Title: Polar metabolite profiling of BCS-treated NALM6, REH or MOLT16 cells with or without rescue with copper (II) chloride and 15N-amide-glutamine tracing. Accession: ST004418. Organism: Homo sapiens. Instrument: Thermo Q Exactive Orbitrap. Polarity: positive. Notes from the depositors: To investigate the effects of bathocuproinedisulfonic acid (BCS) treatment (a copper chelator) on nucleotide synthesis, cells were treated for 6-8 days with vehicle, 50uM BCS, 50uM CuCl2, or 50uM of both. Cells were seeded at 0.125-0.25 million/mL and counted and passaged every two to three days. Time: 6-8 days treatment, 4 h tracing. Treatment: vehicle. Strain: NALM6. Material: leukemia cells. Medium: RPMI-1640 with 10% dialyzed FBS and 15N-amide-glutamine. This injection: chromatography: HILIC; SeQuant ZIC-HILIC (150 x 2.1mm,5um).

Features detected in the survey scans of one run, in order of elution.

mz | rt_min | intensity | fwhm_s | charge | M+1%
466.777 | 19.82 | 2.2e5 | 17 | - | -
590.778 | 19.82 | 1.9e5 | 17 | - | -
406.774 | 19.82 | 1.9e5 | 17 | - | -
528.779 | 19.82 | 1.8e5 | 17 | - | -
566.732 | 19.82 | 1.4e5 | 15 | - | -
712.712 | 19.82 | 1.4e5 | 13 | - | -
650.713 | 19.82 | 1.2e5 | 17 | - | -
648.651 | 19.82 | 8.8e4 | 17 | - | -
752.664 | 19.82 | 8.6e4 | 7 | - | -
568.730 | 19.82 | 7.0e4 | 13 | - | -
630.729 | 19.82 | 6.1e4 | 15 | - | -
714.711 | 19.82 | 6.1e4 | 13 | - | -
788.621 | 19.82 | 5.5e4 | 13 | - | -
218.866 | 19.84 | 3.6e5 | 15 | - | -
460.744 | 19.84 | 2.9e5 | 17 | - | -
80.954 | 19.84 | 2.7e5 | 22 | - | -
344.838 | 19.84 | 2.3e5 | 17 | - | -
628.731 | 19.84 | 2.2e5 | 15 | - | -
444.795 | 19.84 | 2.1e5 | 17 | - | -
160.896 | 19.84 | 1.7e5 | 15 | - | -
728.687 | 19.84 | 1.5e5 | 15 | - | -
666.689 | 19.84 | 1.4e5 | 13 | 1 | 42
176.867 | 19.84 | 1.3e5 | 17 | - | -
750.666 | 19.84 | 1.2e5 | 17 | - | -
768.639 | 19.84 | 1.0e5 | 13 | - | -
688.666 | 19.84 | 9.3e4 | 15 | - | -
544.689 | 19.84 | 9.3e4 | 13 | - | -
362.810 | 19.84 | 8.8e4 | 12 | - | -
828.644 | 19.84 | 7.5e4 | 12 | - | -
626.668 | 19.84 | 6.9e4 | 17 | - | -
742.598 | 19.84 | 6.6e4 | 11 | - | -
468.775 | 19.84 | 6.0e4 | 15 | - | -
346.836 | 19.84 | 5.9e4 | 13 | - | -
726.624 | 19.84 | 5.6e4 | 11 | - | -
160.894 | 19.87 | 2.1e5 | 18 | - | -
520.708 | 19.87 | 1.9e5 | 12 | - | -
462.742 | 19.87 | 1.2e5 | 15 | - | -
262.855 | 19.87 | 1.0e5 | 15 | - | -
604.690 | 19.87 | 8.8e4 | 15 | - | -
704.641 | 19.87 | 8.1e4 | 12 | - | -
664.625 | 19.87 | 7.9e4 | 15 | - | -
584.705 | 19.87 | 7.5e4 | 12 | - | -
582.680 | 19.87 | 7.2e4 | 15 | - | -
950.578 | 19.87 | 6.9e4 | 11 | - | -
530.777 | 19.87 | 6.2e4 | 17 | - | -
194.118 | 19.87 | 5.9e4 | 25 | - | -
888.578 | 19.87 | 5.9e4 | 11 | - | -
606.688 | 19.87 | 5.4e4 | 12 | - | -
648.707 | 19.87 | 5.3e4 | 6 | - | -
382.794 | 19.89 | 4.6e5 | 15 | - | -
544.754 | 19.89 | 2.6e5 | 13 | - | -
542.691 | 19.89 | 2.5e5 | 13 | - | -
422.748 | 19.89 | 1.9e5 | 13 | - | -
234.839 | 19.89 | 1.6e5 | 11 | - | -
164.067 | 19.89 | 1.5e5 | 33 | - | -
384.792 | 19.89 | 1.4e5 | 15 | - | -
429.238 | 19.89 | 1.1e5 | 20 | - | -
478.715 | 19.89 | 1.1e5 | 13 | - | -
156.946 | 19.89 | 9.4e4 | 24 | - | -
322.856 | 19.89 | 9.0e4 | 13 | - | -
484.749 | 19.89 | 8.7e4 | 13 | - | -
850.621 | 19.89 | 8.7e4 | 13 | - | -
608.751 | 19.89 | 7.9e4 | 13 | - | -
238.891 | 19.89 | 7.9e4 | 15 | - | -
730.686 | 19.89 | 7.4e4 | 12 | - | -
446.793 | 19.89 | 7.3e4 | 13 | - | -
128.107 | 19.89 | 7.2e4 | 33 | - | -
812.669 | 19.89 | 7.0e4 | 13 | - | -
251.185 | 19.89 | 6.9e4 | 33 | - | -
642.642 | 19.89 | 6.8e4 | 13 | - | -
104.071 | 19.89 | 6.5e4 | 34 | - | -
140.918 | 19.89 | 6.1e4 | 9 | - | -
966.553 | 19.89 | 6.1e4 | 8 | - | -
698.684 | 19.89 | 5.7e4 | 10 | - | -
420.750 | 19.92 | 5.8e5 | 13 | - | -
260.857 | 19.92 | 4.6e5 | 15 | - | -
360.812 | 19.92 | 2.9e5 | 13 | - | -
356.777 | 19.92 | 2.8e5 | 13 | - | -
250.050 | 19.92 | 2.7e5 | 17 | - | -
460.769 | 19.92 | 2.5e5 | 12 | - | -
582.707 | 19.92 | 1.7e5 | 12 | - | -
682.658 | 19.92 | 1.4e5 | 12 | - | -
278.828 | 19.92 | 1.4e5 | 11 | - | -
302.808 | 19.92 | 1.3e5 | 12 | - | -
546.752 | 19.92 | 1.0e5 | 13 | - | -
646.704 | 19.92 | 1.0e5 | 13 | - | -
492.691 | 19.92 | 1.0e5 | 9 | - | -
160.911 | 19.92 | 8.2e4 | 12 | - | -
212.912 | 19.92 | 7.7e4 | 18 | - | -
668.687 | 19.92 | 7.4e4 | 13 | - | -
928.601 | 19.92 | 7.0e4 | 12 | - | -
506.732 | 19.92 | 6.9e4 | 13 | - | -
94.933 | 19.92 | 6.5e4 | 8 | - | -
218.891 | 19.92 | 5.8e4 | 17 | - | -
436.724 | 19.94 | 3.3e5 | 12 | - | -
138.920 | 19.94 | 2.6e5 | 13 | - | -
606.753 | 19.94 | 2.1e5 | 13 | - | -
560.724 | 19.94 | 2.1e5 | 11 | - | -
176.869 | 19.94 | 1.8e5 | 8 | - | -
400.766 | 19.94 | 1.4e5 | 11 | - | -
195.123 | 19.94 | 1.2e5 | 34 | - | -
598.681 | 19.94 | 1.1e5 | 9 | - | -
720.616 | 19.94 | 8.6e4 | 11 | - | -
560.659 | 19.94 | 8.1e4 | 12 | - | -
748.658 | 19.94 | 7.9e4 | 8 | - | -
866.597 | 19.94 | 7.5e4 | 12 | - | -
416.740 | 19.94 | 7.4e4 | 9 | - | -
698.634 | 19.94 | 7.0e4 | 9 | - | -
882.571 | 19.94 | 6.9e4 | 9 | - | -
538.681 | 19.94 | 6.7e4 | 6 | - | -
254.865 | 19.94 | 6.6e4 | 11 | - | -
163.039 | 19.94 | 6.1e4 | 31 | - | -
72.044 | 19.94 | 5.3e4 | 33 | - | -
232.841 | 19.97 | 5.1e5 | 12 | - | -
276.830 | 19.97 | 4.9e5 | 11 | - | -
370.752 | 19.97 | 3.1e5 | 9 | - | -
476.717 | 19.97 | 2.2e5 | 12 | - | -
176.867 | 19.97 | 1.9e5 | 11 | - | -
282.145 | 19.97 | 1.4e5 | 20 | - | -
782.614 | 19.97 | 1.3e5 | 9 | - | -
536.683 | 19.97 | 1.1e5 | 11 | - | -
372.750 | 19.97 | 1.1e5 | 11 | - | -
161.050 | 19.97 | 1.1e5 | 27 | - | -
574.636 | 19.97 | 1.0e5 | 9 | - | -
338.830 | 19.97 | 9.4e4 | 11 | - | -
276.194 | 19.97 | 9.0e4 | 34 | - | -
500.724 | 19.97 | 7.8e4 | 11 | - | -
514.700 | 19.97 | 7.4e4 | 6 | - | -
94.926 | 19.97 | 6.7e4 | 13 | - | -
680.596 | 19.97 | 6.6e4 | 12 | - | -
170.118 | 19.97 | 6.2e4 | 30 | - | -
636.634 | 19.97 | 6.1e4 | 8 | - | -
438.787 | 19.97 | 5.8e4 | 8 | - | -
884.569 | 19.97 | 5.6e4 | 9 | - | -
820.572 | 19.97 | 5.4e4 | 8 | - | -
664.681 | 19.97 | 5.2e4 | 12 | - | -
